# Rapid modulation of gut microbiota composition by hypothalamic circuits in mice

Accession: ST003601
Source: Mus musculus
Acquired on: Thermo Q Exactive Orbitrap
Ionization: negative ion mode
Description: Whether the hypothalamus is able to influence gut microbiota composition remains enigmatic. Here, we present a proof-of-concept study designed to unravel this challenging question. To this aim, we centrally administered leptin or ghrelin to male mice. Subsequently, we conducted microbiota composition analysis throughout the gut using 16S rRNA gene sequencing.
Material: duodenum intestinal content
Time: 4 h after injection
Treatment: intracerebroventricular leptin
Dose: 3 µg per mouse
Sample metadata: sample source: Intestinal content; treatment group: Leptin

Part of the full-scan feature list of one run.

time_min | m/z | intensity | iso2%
25.87 | 186.8983 | 4.2e5 | -
25.87 | 130.0885 | 5.3e4 | -
25.87 | 453.3044 | 3.9e4 | -
25.93 | 147.0309 | 3.7e4 | -
25.93 | 167.0471 | 2.3e4 | -
25.98 | 239.9038 | 1.2e5 | -
25.98 | 187.8715 | 8.4e4 | -
25.98 | 255.9218 | 4.9e4 | -
25.98 | 192.8563 | 3.4e4 | -
25.98 | 160.0447 | 2.4e4 | -
26.03 | 343.8938 | 3.4e4 | -
26.03 | 125.8741 | 3.3e4 | -
26.09 | 183.0004 | 6.6e4 | -
26.09 | 189.8707 | 6.1e4 | -
26.09 | 277.9063 | 4.0e4 | -
26.09 | 417.8727 | 3.9e4 | -
26.14 | 90.9813 | 4.0e5 | -
26.14 | 184.8952 | 4.4e4 | -
26.14 | 180.0674 | 3.5e4 | -
26.14 | 220.9623 | 3.4e4 | -
26.14 | 136.0527 | 3.1e4 | -
26.25 | 82.9466 | 6.3e4 | -
26.25 | 214.9540 | 5.9e4 | -
26.25 | 270.9349 | 3.6e4 | -
26.25 | 666.1632 | 3.4e4 | -
26.30 | 91.0276 | 3.7e5 | -
26.30 | 146.9731 | 8.5e4 | -
26.30 | 214.8916 | 8.0e4 | -
26.30 | 313.0984 | 4.7e4 | -
26.30 | 157.9718 | 4.4e4 | -
26.30 | 191.9473 | 3.7e4 | -
26.30 | 243.0624 | 3.7e4 | -
26.30 | 316.8747 | 3.5e4 | -
26.35 | 182.9816 | 1.9e5 | -
26.35 | 187.8707 | 1.1e5 | -
26.35 | 174.8295 | 3.5e4 | -
26.46 | 237.9504 | 6.3e4 | -
26.46 | 142.9973 | 3.7e4 | -
26.46 | 166.0158 | 3.7e4 | -
26.46 | 193.8547 | 3.4e4 | -
